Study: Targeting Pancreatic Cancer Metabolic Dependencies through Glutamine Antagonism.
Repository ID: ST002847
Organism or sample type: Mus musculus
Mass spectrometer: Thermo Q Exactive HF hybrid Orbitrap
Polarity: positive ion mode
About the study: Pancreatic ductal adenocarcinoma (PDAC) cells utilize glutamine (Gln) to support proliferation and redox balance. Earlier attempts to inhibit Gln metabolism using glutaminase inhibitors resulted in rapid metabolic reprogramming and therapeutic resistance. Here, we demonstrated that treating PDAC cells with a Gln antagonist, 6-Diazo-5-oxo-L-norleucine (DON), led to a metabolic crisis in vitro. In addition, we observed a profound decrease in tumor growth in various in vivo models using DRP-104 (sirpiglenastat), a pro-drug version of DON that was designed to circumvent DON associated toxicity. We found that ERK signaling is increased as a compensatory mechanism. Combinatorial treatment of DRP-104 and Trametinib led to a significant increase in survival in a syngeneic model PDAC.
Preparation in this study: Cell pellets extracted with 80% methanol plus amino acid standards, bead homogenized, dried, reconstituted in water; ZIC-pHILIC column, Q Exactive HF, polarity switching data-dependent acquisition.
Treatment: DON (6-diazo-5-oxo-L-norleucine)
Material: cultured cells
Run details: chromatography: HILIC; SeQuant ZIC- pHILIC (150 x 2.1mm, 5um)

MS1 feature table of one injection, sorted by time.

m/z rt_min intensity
664.5259 2.97 5.4e4
213.0940 2.97 5.3e4
151.1116 2.97 4.4e4
95.0859 2.99 1.4e5
211.1326 2.99 1.0e5
748.5773 2.99 8.7e4
337.2366 2.99 6.2e4
213.1594 3.01 1.2e5
468.3434 3.01 1.1e5
177.1272 3.01 9.1e4
518.3205 3.01 5.9e4
440.3125 3.03 2.5e5
122.0391 3.03 1.9e5
88.0220 3.03 1.9e5
454.3282 3.03 1.1e5
357.9556 3.03 6.1e4
125.1074 3.03 5.2e4
780.5873 3.03 4.9e4
729.5603 3.06 9.6e4
319.2260 3.06 7.0e4
301.2156 3.06 6.6e4
340.2324 3.06 6.4e4
163.1479 3.06 5.8e4
122.0239 3.06 5.8e4
429.2964 3.06 5.5e4
257.2664 3.06 4.1e4
78.0775 3.09 1.8e5
198.1850 3.09 1.7e5
323.2057 3.09 1.6e5
219.0947 3.09 1.4e5
180.1744 3.09 7.9e4
181.1585 3.09 7.0e4
193.1221 3.09 5.0e4
133.1010 3.09 5.0e4
105.0701 3.09 4.7e4
488.2374 3.09 3.8e4
487.8873 3.09 3.5e4
233.9145 3.11 2.2e5
122.0144 3.11 2.1e5
454.2914 3.11 2.1e5
556.3957 3.11 1.9e5
117.0911 3.11 1.2e5
267.1796 3.11 1.2e5
293.1343 3.11 6.7e4
432.2796 3.11 6.1e4
230.2475 3.11 6.0e4
343.2947 3.11 5.8e4
78.0674 3.11 5.7e4
122.0577 3.11 5.6e4
721.5552 3.11 5.1e4
702.5057 3.11 4.6e4
272.2579 3.11 4.2e4
78.1012 3.14 1.9e5
78.0894 3.14 1.8e5
78.0782 3.14 1.7e5
388.2531 3.14 1.4e5
327.2005 3.14 1.2e5
223.1537 3.14 6.0e4
348.3098 3.14 5.9e4
210.1696 3.14 4.8e4
194.0964 3.14 4.8e4
279.1698 3.14 4.5e4
782.6025 3.14 4.3e4
673.6151 3.14 4.2e4
99.0920 3.16 8.6e4
466.2919 3.16 6.4e4
128.1069 3.16 4.3e4
122.0159 3.18 2.3e5
190.0895 3.18 8.5e4
172.1329 3.18 7.4e4
419.3627 3.18 6.2e4
441.3157 3.18 6.1e4
155.1064 3.18 5.9e4
379.3199 3.18 4.0e4
583.5283 3.18 3.9e4
179.0635 3.20 9.3e4
243.2064 3.20 4.1e4
245.1855 3.22 1.1e5
174.1487 3.22 1.0e5
230.1747 3.22 8.2e4
78.1001 3.24 1.6e5
257.1490 3.24 8.8e4
274.2734 3.24 6.4e4
197.1170 3.24 5.7e4
342.2378 3.24 3.8e4
235.9126 3.26 2.0e5
179.1275 3.26 7.9e4
181.0646 3.26 7.9e4
78.1117 3.26 6.5e4
121.1012 3.26 5.8e4
222.1120 3.26 5.5e4
399.3458 3.26 5.0e4
243.1488 3.26 4.6e4
421.3786 3.26 4.6e4
98.0604 3.26 3.3e4
256.1750 3.28 2.1e5
121.9921 3.28 1.4e5
280.2629 3.28 9.7e4
209.1381 3.28 8.8e4
149.0959 3.28 8.7e4
